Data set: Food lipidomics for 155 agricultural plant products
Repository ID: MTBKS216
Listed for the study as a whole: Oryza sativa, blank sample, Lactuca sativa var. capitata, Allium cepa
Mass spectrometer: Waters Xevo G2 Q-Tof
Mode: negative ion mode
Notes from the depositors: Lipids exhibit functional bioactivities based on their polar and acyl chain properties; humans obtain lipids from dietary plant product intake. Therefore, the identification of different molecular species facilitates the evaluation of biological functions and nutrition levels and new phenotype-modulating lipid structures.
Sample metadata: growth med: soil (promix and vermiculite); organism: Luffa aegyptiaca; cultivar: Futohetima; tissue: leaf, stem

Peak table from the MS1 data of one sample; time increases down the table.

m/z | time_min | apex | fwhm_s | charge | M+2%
661.504 | 4.89 | 4.1e2 | 2 | - | -
1012.551 | 4.89 | 3.4e2 | 5 | - | -
742.545 | 4.89 | 2.1e2 | 2 | - | -
693.464 | 4.89 | 3.1e2 | 4 | - | -
121.042 | 4.89 | 2.8e2 | 1 | - | -
805.571 | 4.89 | 2.8e2 | 3 | - | -
929.650 | 4.89 | 2.7e2 | 3 | - | -
912.677 | 4.89 | 2.0e2 | 2 | - | -
970.508 | 4.90 | 4.5e2 | 2 | - | -
697.470 | 4.90 | 2.8e2 | 3 | - | -
884.574 | 4.90 | 2.7e2 | 3 | - | -
744.551 | 4.91 | 5.3e2 | 3 | - | -
695.454 | 4.91 | 4.2e2 | 2 | - | -
1011.568 | 4.91 | 3.1e2 | 4 | - | -
843.565 | 4.91 | 2.9e2 | 3 | - | -
820.569 | 4.92 | 2.6e2 | 4 | - | -
927.622 | 4.93 | 6.8e2 | 2 | 1 | -
502.409 | 4.93 | 5.4e2 | 5 | - | -
759.616 | 4.93 | 5.0e2 | 5 | - | -
954.520 | 4.95 | 5.3e2 | 4 | 1 | -
973.539 | 4.95 | 4.8e2 | 5 | - | -
829.579 | 4.95 | 3.8e2 | 3 | - | -
671.467 | 4.95 | 3.6e2 | 3 | - | -
1050.485 | 4.95 | 3.3e2 | 3 | 1 | -
803.551 | 4.95 | 3.1e2 | 6 | - | -
381.375 | 4.95 | 2.6e2 | 6 | - | -
797.615 | 4.95 | 2.2e2 | 3 | - | -
1014.525 | 4.96 | 4.8e2 | 2 | - | -
744.637 | 4.96 | 4.5e2 | 2 | - | -
849.588 | 4.96 | 4.4e2 | 2 | - | -
847.587 | 4.96 | 3.1e2 | 5 | - | -
734.611 | 4.96 | 2.7e2 | 5 | - | -
894.612 | 4.96 | 2.6e2 | 4 | - | -
822.574 | 4.97 | 4.5e2 | 6 | - | -
912.665 | 4.97 | 3.1e2 | 5 | - | -
778.627 | 4.97 | 2.3e2 | 2 | - | -
926.507 | 4.97 | 2.2e2 | 3 | - | -
978.520 | 4.97 | 2.2e2 | 3 | - | -
121.037 | 4.98 | 2.0e2 | 7 | - | -
974.533 | 4.98 | 7.4e2 | 1 | - | -
953.508 | 4.98 | 6.8e2 | 2 | - | -
860.629 | 4.98 | 5.2e2 | 3 | - | -
947.593 | 4.98 | 2.7e2 | 2 | - | -
124.054 | 4.98 | 2.5e2 | 4 | - | -
957.640 | 4.99 | 3.9e2 | 3 | - | -
691.440 | 4.99 | 3.7e2 | 2 | - | -
995.557 | 4.99 | 3.7e2 | 2 | - | -
806.593 | 4.99 | 2.9e2 | 2 | - | -
1000.550 | 4.99 | 2.7e2 | 4 | - | -
954.539 | 4.99 | 2.5e2 | 5 | - | -
946.597 | 4.99 | 2.3e2 | 2 | - | -
693.448 | 4.99 | 5.0e2 | 5 | - | -
744.628 | 4.99 | 2.0e2 | 3 | - | -
107.025 | 5.00 | 2.6e2 | 4 | - | -
255.816 | 5.00 | 2.3e2 | 2 | - | -
997.714 | 5.00 | 5.8e2 | 4 | 1 | -
988.496 | 5.00 | 3.3e2 | 2 | 1 | -
927.480 | 5.00 | 2.7e2 | 5 | - | -
137.009 | 5.00 | 2.5e2 | 3 | - | -
1022.572 | 5.00 | 3.0e2 | 2 | - | -
137.034 | 5.00 | 2.9e2 | 3 | - | -
826.566 | 5.00 | 2.9e2 | 2 | - | -
871.625 | 5.01 | 4.5e2 | 2 | - | -
693.461 | 5.01 | 4.3e2 | 2 | - | -
975.722 | 5.01 | 3.8e2 | 4 | - | -
122.035 | 5.01 | 2.8e2 | 2 | - | -
320.714 | 5.01 | 2.1e2 | 2 | - | -
1015.514 | 5.01 | 4.6e2 | 2 | - | -
1111.507 | 5.01 | 2.4e2 | 2 | - | -
974.700 | 5.02 | 5.4e2 | 2 | - | -
801.557 | 5.02 | 4.0e2 | 2 | - | -
950.669 | 5.02 | 5.8e2 | 4 | - | -
197.806 | 5.03 | 7.6e2 | 2 | - | -
1099.712 | 5.03 | 7.0e2 | 4 | - | -
870.616 | 5.03 | 5.6e2 | 4 | 1 | -
769.572 | 5.03 | 5.3e2 | 2 | - | -
803.584 | 5.03 | 4.2e2 | 2 | - | -
956.613 | 5.03 | 3.9e2 | 2 | - | -
299.202 | 5.03 | 3.8e2 | 4 | - | -
1112.506 | 5.03 | 2.5e2 | 9 | - | -
776.621 | 5.03 | 4.0e2 | 2 | - | -
835.584 | 5.03 | 3.5e2 | 2 | - | -
124.050 | 5.03 | 2.3e2 | 2 | - | -
1011.556 | 5.03 | 6.8e2 | 5 | - | -
805.588 | 5.03 | 2.4e2 | 4 | - | -
956.547 | 5.04 | 4.4e2 | 3 | - | -
927.633 | 5.04 | 4.1e2 | 2 | - | -
938.544 | 5.04 | 2.8e2 | 2 | - | -
485.281 | 5.04 | 2.1e2 | 2 | - | -
134.036 | 5.04 | 2.8e2 | 3 | - | -
1039.533 | 5.04 | 2.4e2 | 2 | - | -
672.474 | 5.04 | 2.3e2 | 3 | - | -
195.808 | 5.05 | 6.4e2 | 3 | - | -
893.665 | 5.05 | 5.4e2 | 2 | - | -
988.627 | 5.05 | 4.7e2 | 2 | - | -
926.635 | 5.05 | 4.9e2 | 2 | - | -
144.880 | 5.05 | 4.2e2 | 2 | - | -
857.618 | 5.05 | 3.8e2 | 4 | - | -
973.548 | 5.05 | 3.6e2 | 3 | - | -
670.450 | 5.05 | 3.4e2 | 1 | - | -
992.549 | 5.05 | 2.5e2 | 3 | - | -
672.459 | 5.05 | 2.1e2 | 3 | - | -
972.524 | 5.05 | 5.8e2 | 3 | - | -
159.974 | 5.05 | 4.9e2 | 2 | - | -
995.525 | 5.05 | 3.7e2 | 2 | - | -
986.515 | 5.05 | 3.3e2 | 2 | - | -
868.534 | 5.05 | 3.0e2 | 2 | - | -
1012.513 | 5.05 | 2.6e2 | 4 | - | -
101.933 | 5.05 | 2.5e2 | 3 | - | -
826.564 | 5.05 | 2.0e2 | 2 | - | -
760.626 | 5.06 | 7.2e2 | 2 | 1 | -
768.574 | 5.06 | 6.1e2 | 3 | - | -
774.603 | 5.06 | 4.2e2 | 2 | 1 | -
125.036 | 5.06 | 4.0e2 | 2 | - | -
831.589 | 5.06 | 7.5e2 | 3 | - | -
843.569 | 5.06 | 5.0e2 | 5 | - | -
867.634 | 5.06 | 4.8e2 | 4 | - | -
1100.728 | 5.06 | 3.5e2 | 2 | - | -
936.526 | 5.06 | 2.6e2 | 1 | - | -
853.594 | 5.06 | 2.5e2 | 2 | - | -
943.650 | 5.07 | 2.0e2 | 2 | - | -
144.883 | 5.07 | 5.5e2 | 2 | - | -
782.573 | 5.07 | 4.5e2 | 3 | - | -
973.516 | 5.07 | 4.3e2 | 4 | - | -
926.625 | 5.07 | 3.9e2 | 3 | - | -
440.417 | 5.07 | 3.0e2 | 3 | - | -
1067.520 | 5.07 | 2.6e2 | 3 | - | -
142.885 | 5.07 | 2.5e2 | 2 | - | -
1600.219 | 5.07 | 2.0e2 | 3 | - | -
988.644 | 5.08 | 7.9e2 | 4 | 1 | -
913.658 | 5.08 | 2.3e2 | 2 | - | -
180.839 | 5.08 | 6.7e2 | 3 | - | -
1014.521 | 5.08 | 5.8e2 | 4 | - | -
828.574 | 5.08 | 4.8e2 | 7 | - | -
670.460 | 5.08 | 3.8e2 | 3 | - | -
1020.544 | 5.08 | 2.7e2 | 4 | - | -
857.596 | 5.08 | 2.4e2 | 3 | - | -
123.058 | 5.08 | 2.8e2 | 2 | - | -
860.629 | 5.08 | 2.0e2 | 3 | - | -
943.509 | 5.09 | 3.8e2 | 3 | - | -
838.562 | 5.09 | 2.8e2 | 4 | - | -
221.844 | 5.09 | 2.6e2 | 2 | - | -
961.486 | 5.09 | 2.2e2 | 4 | - | -
160.841 | 5.09 | 2.1e2 | 2 | - | -
1000.533 | 5.09 | 4.8e2 | 3 | - | -
1015.492 | 5.09 | 3.3e2 | 3 | - | -
148.051 | 5.09 | 2.4e2 | 3 | - | -
137.009 | 5.09 | 2.4e2 | 2 | - | -
993.547 | 5.09 | 2.0e2 | 4 | - | -
986.527 | 5.10 | 6.5e2 | 2 | - | -
637.506 | 5.10 | 3.5e2 | 1 | - | -
849.596 | 5.10 | 3.2e2 | 6 | - | -
831.598 | 5.10 | 5.0e2 | 4 | - | -
695.479 | 5.10 | 3.1e2 | 3 | - | -
1009.534 | 5.10 | 2.6e2 | 3 | - | -
855.544 | 5.10 | 2.4e2 | 2 | - | -
1083.501 | 5.11 | 4.8e2 | 3 | - | -
199.805 | 5.11 | 4.8e2 | 7 | - | -
1069.502 | 5.11 | 4.3e2 | 2 | - | -
945.520 | 5.11 | 3.4e2 | 5 | - | -
796.589 | 5.11 | 3.9e2 | 2 | - | -
1023.517 | 5.11 | 3.0e2 | 2 | - | -
1003.505 | 5.11 | 2.8e2 | 1 | - | -
829.585 | 5.11 | 4.3e2 | 3 | - | -
1038.519 | 5.11 | 3.6e2 | 3 | - | -
1008.548 | 5.11 | 2.6e2 | 2 | - | -
847.599 | 5.11 | 2.1e2 | 2 | - | -
1112.520 | 5.11 | 2.0e2 | 3 | - | -
961.498 | 5.12 | 7.2e2 | 2 | - | -
1030.570 | 5.12 | 2.2e2 | 2 | - | -
802.572 | 5.12 | 6.4e2 | 1 | - | -
439.419 | 5.12 | 4.9e2 | 1 | - | -
833.620 | 5.12 | 4.8e2 | 2 | - | -
996.536 | 5.12 | 4.3e2 | 5 | - | -
892.643 | 5.12 | 3.7e2 | 2 | - | -
848.600 | 5.12 | 3.2e2 | 3 | - | -
800.566 | 5.12 | 3.1e2 | 3 | - | -
1037.546 | 5.12 | 3.0e2 | 2 | - | -
695.461 | 5.12 | 2.3e2 | 5 | - | -
987.514 | 5.13 | 7.8e2 | 6 | 1 | -
984.530 | 5.13 | 3.2e2 | 3 | - | -
101.931 | 5.13 | 2.3e2 | 1 | - | -
974.522 | 5.13 | 2.1e2 | 2 | - | -
846.599 | 5.13 | 2.0e2 | 4 | - | -
671.455 | 5.13 | 7.5e2 | 3 | - | -
960.501 | 5.13 | 4.7e2 | 5 | - | -
790.634 | 5.13 | 4.1e2 | 2 | - | -
861.614 | 5.13 | 2.8e2 | 1 | - | -
136.052 | 5.13 | 2.6e2 | 3 | - | -
822.553 | 5.13 | 2.2e2 | 5 | - | -
671.467 | 5.14 | 5.1e2 | 5 | - | -
855.593 | 5.14 | 4.1e2 | 1 | - | -
803.573 | 5.14 | 3.1e2 | 2 | - | -
1021.477 | 5.14 | 3.0e2 | 1 | - | -
801.544 | 5.14 | 2.9e2 | 1 | - | -
134.035 | 5.14 | 2.8e2 | 6 | - | -
695.441 | 5.14 | 2.6e2 | 3 | - | -
944.513 | 5.14 | 2.5e2 | 2 | - | -
962.510 | 5.14 | 2.3e2 | 9 | - | -
1014.510 | 5.14 | 5.0e2 | 4 | 1 | -
219.842 | 5.14 | 4.1e2 | 1 | - | -
130.040 | 5.14 | 2.2e2 | 7 | - | -
842.598 | 5.14 | 6.3e2 | 5 | - | -
988.509 | 5.14 | 5.3e2 | 3 | - | -
1084.513 | 5.14 | 5.2e2 | 4 | - | -
831.584 | 5.14 | 4.8e2 | 4 | - | -
916.622 | 5.14 | 2.8e2 | 2 | - | -
844.597 | 5.16 | 5.1e2 | 5 | - | -
843.616 | 5.16 | 3.7e2 | 3 | - | -
841.583 | 5.16 | 2.7e2 | 5 | - | -
724.537 | 5.16 | 2.5e2 | 2 | - | -
439.407 | 5.16 | 2.1e2 | 2 | - | -
894.609 | 5.16 | 7.4e2 | 3 | 1 | -
951.515 | 5.16 | 4.7e2 | 3 | - | -
626.550 | 5.17 | 7.6e2 | 3 | - | -
599.537 | 5.17 | 3.8e2 | 2 | - | -
983.527 | 5.17 | 7.9e2 | 13 | - | -
800.543 | 5.17 | 4.6e2 | 8 | - | -
961.487 | 5.17 | 4.2e2 | 3 | - | -
144.883 | 5.17 | 3.5e2 | 4 | - | -
1012.576 | 5.17 | 3.4e2 | 6 | - | -
453.433 | 5.17 | 7.1e2 | 4 | - | -
842.583 | 5.17 | 5.6e2 | 8 | - | -
896.591 | 5.17 | 5.6e2 | 2 | - | -
299.197 | 5.17 | 5.1e2 | 3 | - | -
148.049 | 5.17 | 3.2e2 | 4 | - | -
1009.548 | 5.19 | 5.5e2 | 4 | - | -
690.562 | 5.19 | 5.2e2 | 3 | - | -
900.601 | 5.19 | 5.0e2 | 3 | - | -
1111.491 | 5.19 | 4.4e2 | 3 | - | -
691.572 | 5.19 | 4.4e2 | 3 | - | -
972.715 | 5.20 | 4.8e2 | 5 | - | -
221.842 | 5.20 | 4.3e2 | 7 | - | -
1008.537 | 5.20 | 3.1e2 | 4 | - | -
1063.585 | 5.20 | 2.6e2 | 13 | - | -
1545.160 | 5.22 | 4.7e2 | 6 | - | -
958.557 | 5.22 | 4.4e2 | 11 | - | -
1032.550 | 5.23 | 7.3e2 | 10 | - | -
1003.569 | 5.23 | 5.2e2 | 5 | - | -
134.895 | 5.23 | 4.1e2 | 5 | - | -
1024.549 | 5.23 | 3.7e2 | 5 | - | -
1097.481 | 5.23 | 3.2e2 | 6 | - | -
1002.570 | 5.23 | 3.1e2 | 12 | - | -
1080.409 | 5.25 | 6.6e2 | 7 | - | -
941.712 | 5.25 | 6.0e2 | 9 | - | -
1075.717 | 5.25 | 4.5e2 | 6 | - | -
1079.424 | 5.27 | 7.4e2 | 7 | - | -
940.964 | 5.27 | 5.5e2 | 7 | - | -
1050.509 | 5.27 | 4.1e2 | 7 | - | -
1039.474 | 5.27 | 3.9e2 | 10 | - | -
1020.533 | 5.29 | 6.3e2 | 9 | 1 | -
219.848 | 5.29 | 6.0e2 | 12 | - | -
1079.407 | 5.29 | 4.8e2 | 10 | - | -
1049.537 | 5.29 | 3.1e2 | 11 | - | -
1005.527 | 5.32 | 7.5e2 | 8 | 1 | -
1037.468 | 5.32 | 6.3e2 | 10 | - | -
1004.567 | 5.32 | 6.1e2 | 10 | - | -
1023.561 | 5.32 | 5.2e2 | 6 | - | -
985.549 | 5.32 | 3.8e2 | 12 | - | -
1019.584 | 5.32 | 2.8e2 | 6 | - | -
990.571 | 5.34 | 7.0e2 | 8 | - | -
1001.553 | 5.34 | 5.9e2 | 12 | - | -
1026.560 | 5.34 | 4.7e2 | 8 | 1 | -
883.552 | 5.34 | 4.6e2 | 9 | - | -
1010.546 | 5.34 | 3.6e2 | 10 | - | -
255.823 | 5.34 | 3.5e2 | 10 | - | -
1096.481 | 5.34 | 3.3e2 | 9 | - | -
965.552 | 5.34 | 3.1e2 | 7 | - | -
144.880 | 5.38 | 3.5e2 | 13 | - | -
1016.553 | 5.39 | 3.2e2 | 5 | - | -
763.609 | 5.39 | 3.1e2 | 5 | - | -
299.207 | 5.39 | 2.3e2 | 5 | - | -
784.584 | 5.39 | 2.1e2 | 7 | - | -
1014.547 | 5.39 | 7.6e2 | 7 | - | -
1012.578 | 5.39 | 4.4e2 | 5 | - | -
547.479 | 5.39 | 2.1e2 | 3 | - | -
1111.533 | 5.40 | 5.7e2 | 4 | - | -
1112.554 | 5.40 | 4.6e2 | 4 | - | -
841.589 | 5.40 | 3.9e2 | 7 | - | -
1017.568 | 5.40 | 3.6e2 | 6 | - | -
693.452 | 5.42 | 4.2e2 | 5 | 1 | -
864.657 | 5.42 | 4.2e2 | 2 | - | -
830.593 | 5.42 | 3.6e2 | 6 | - | -
858.628 | 5.42 | 2.5e2 | 8 | - | -
180.840 | 5.43 | 7.6e2 | 12 | - | -
885.655 | 5.43 | 4.3e2 | 4 | - | -
912.691 | 5.43 | 3.5e2 | 4 | - | -
199.805 | 5.43 | 3.3e2 | 4 | - | -
1036.570 | 5.43 | 3.2e2 | 4 | - | -
695.467 | 5.43 | 2.3e2 | 5 | - | -
987.669 | 5.43 | 5.2e2 | 3 | - | -
195.814 | 5.43 | 4.4e2 | 4 | - | -
882.670 | 5.43 | 3.9e2 | 2 | - | -
924.641 | 5.43 | 3.8e2 | 3 | - | -
144.884 | 5.43 | 3.3e2 | 7 | - | -
1002.732 | 5.43 | 3.2e2 | 6 | - | -
800.550 | 5.43 | 2.4e2 | 12 | - | -
802.554 | 5.44 | 4.8e2 | 6 | - | -
697.504 | 5.44 | 3.9e2 | 2 | - | -
1112.533 | 5.44 | 3.8e2 | 4 | - | -
908.695 | 5.44 | 3.6e2 | 3 | - | -
940.675 | 5.44 | 2.6e2 | 3 | - | -
704.585 | 5.45 | 5.8e2 | 4 | - | -
884.644 | 5.45 | 5.7e2 | 7 | - | -
938.668 | 5.45 | 5.1e2 | 6 | - | -
914.674 | 5.45 | 3.7e2 | 4 | - | -
1011.563 | 5.45 | 3.6e2 | 4 | - | -
856.616 | 5.45 | 2.8e2 | 6 | - | -
953.530 | 5.45 | 2.4e2 | 2 | - | -
910.663 | 5.45 | 2.0e2 | 7 | - | -
909.689 | 5.45 | 5.6e2 | 4 | - | -
691.429 | 5.45 | 4.6e2 | 3 | - | -
667.608 | 5.45 | 4.0e2 | 4 | 1 | -
914.705 | 5.45 | 3.8e2 | 3 | - | -
828.584 | 5.45 | 3.3e2 | 3 | - | -
840.581 | 5.45 | 3.3e2 | 6 | - | -
908.710 | 5.45 | 2.8e2 | 4 | - | -
925.649 | 5.45 | 2.6e2 | 4 | - | -
124.052 | 5.45 | 2.1e2 | 2 | - | -
863.634 | 5.46 | 7.9e2 | 3 | - | -
826.586 | 5.46 | 7.4e2 | 6 | - | -
670.475 | 5.46 | 3.0e2 | 3 | - | -
137.030 | 5.46 | 2.8e2 | 2 | - | -
913.681 | 5.46 | 2.6e2 | 6 | - | -
944.586 | 5.46 | 2.2e2 | 3 | - | -
922.635 | 5.47 | 7.9e2 | 5 | 1 | -
1013.578 | 5.47 | 3.3e2 | 2 | - | -
636.589 | 5.47 | 2.4e2 | 4 | - | -
530.444 | 5.47 | 2.2e2 | 2 | - | -
320.715 | 5.47 | 2.2e2 | 4 | - | -
703.585 | 5.48 | 3.8e2 | 5 | - | -
803.585 | 5.48 | 3.2e2 | 5 | - | -
107.023 | 5.48 | 2.8e2 | 4 | - | -
121.043 | 5.48 | 2.2e2 | 4 | - | -
666.600 | 5.49 | 7.5e2 | 2 | - | -
322.718 | 5.49 | 5.9e2 | 2 | - | -
989.531 | 5.49 | 2.2e2 | 2 | - | -
573.457 | 5.49 | 6.3e2 | 4 | - | -
683.609 | 5.49 | 5.4e2 | 2 | - | -
703.594 | 5.49 | 3.4e2 | 4 | - | -
123.057 | 5.49 | 2.6e2 | 8 | - | -
874.663 | 5.49 | 5.0e2 | 1 | - | -
195.811 | 5.49 | 4.3e2 | 1 | - | -
142.882 | 5.49 | 3.1e2 | 28 | - | -
494.465 | 5.49 | 3.1e2 | 4 | - | -
697.487 | 5.49 | 2.3e2 | 2 | - | -
695.468 | 5.50 | 3.4e2 | 4 | - | -
622.461 | 5.50 | 2.7e2 | 4 | - | -
987.533 | 5.50 | 2.5e2 | 4 | - | -
221.845 | 5.50 | 2.3e2 | 2 | - | -
486.462 | 5.50 | 2.2e2 | 5 | - | -
1049.734 | 5.50 | 7.6e2 | 4 | 1 | -
197.805 | 5.50 | 6.0e2 | 3 | - | -
804.573 | 5.50 | 4.4e2 | 1 | - | -
873.628 | 5.50 | 3.7e2 | 2 | - | -
894.662 | 5.51 | 6.6e2 | 2 | 1 | -
719.464 | 5.51 | 4.3e2 | 3 | - | -
840.582 | 5.51 | 2.3e2 | 5 | - | -
623.475 | 5.51 | 2.2e2 | 3 | - | -
410.414 | 5.51 | 2.8e2 | 1 | - | -
624.485 | 5.51 | 2.8e2 | 2 | - | -
813.639 | 5.51 | 5.2e2 | 4 | - | -
797.598 | 5.51 | 4.2e2 | 3 | - | -
136.053 | 5.51 | 3.0e2 | 3 | - | -
954.666 | 5.52 | 5.3e2 | 4 | 1 | -
1001.736 | 5.52 | 3.0e2 | 1 | - | -
1014.549 | 5.53 | 3.9e2 | 3 | - | -
896.569 | 5.53 | 3.2e2 | 5 | - | -
1012.568 | 5.56 | 4.9e2 | 8 | - | -
1023.546 | 5.56 | 2.5e2 | 4 | - | -
1004.558 | 5.57 | 5.5e2 | 7 | - | -
199.805 | 5.57 | 4.4e2 | 10 | - | -
1019.566 | 5.57 | 4.2e2 | 5 | - | -
1008.558 | 5.57 | 4.1e2 | 6 | - | -
1071.614 | 5.57 | 3.2e2 | 4 | - | -
935.519 | 5.57 | 2.9e2 | 5 | - | -
1423.991 | 5.59 | 7.9e2 | 5 | 1 | -
992.555 | 5.59 | 5.4e2 | 7 | - | -
1021.559 | 5.59 | 4.8e2 | 8 | - | -
134.896 | 5.59 | 4.5e2 | 6 | - | -
961.551 | 5.59 | 4.2e2 | 6 | 1 | 64
981.544 | 5.59 | 3.4e2 | 9 | - | -
467.456 | 5.59 | 2.8e2 | 11 | - | -
1097.487 | 5.59 | 2.5e2 | 5 | - | -
691.429 | 5.61 | 7.3e2 | 6 | - | -
219.842 | 5.61 | 5.5e2 | 6 | - | -
257.823 | 5.61 | 4.8e2 | 6 | - | -
1015.565 | 5.61 | 4.1e2 | 7 | 1 | -
255.826 | 5.61 | 3.5e2 | 7 | - | -
1001.558 | 5.62 | 4.6e2 | 8 | 1 | -
1009.593 | 5.62 | 2.9e2 | 7 | - | -
144.878 | 5.62 | 2.4e2 | 8 | - | -
1038.462 | 5.64 | 2.8e2 | 5 | - | -
1027.570 | 5.64 | 2.5e2 | 8 | - | -
965.540 | 5.64 | 2.4e2 | 7 | - | -
1030.572 | 5.64 | 2.3e2 | 10 | - | -
986.544 | 5.64 | 2.2e2 | 7 | - | -
997.570 | 5.65 | 4.9e2 | 9 | - | -
871.627 | 5.65 | 3.2e2 | 10 | - | -
950.731 | 5.65 | 3.2e2 | 6 | - | -
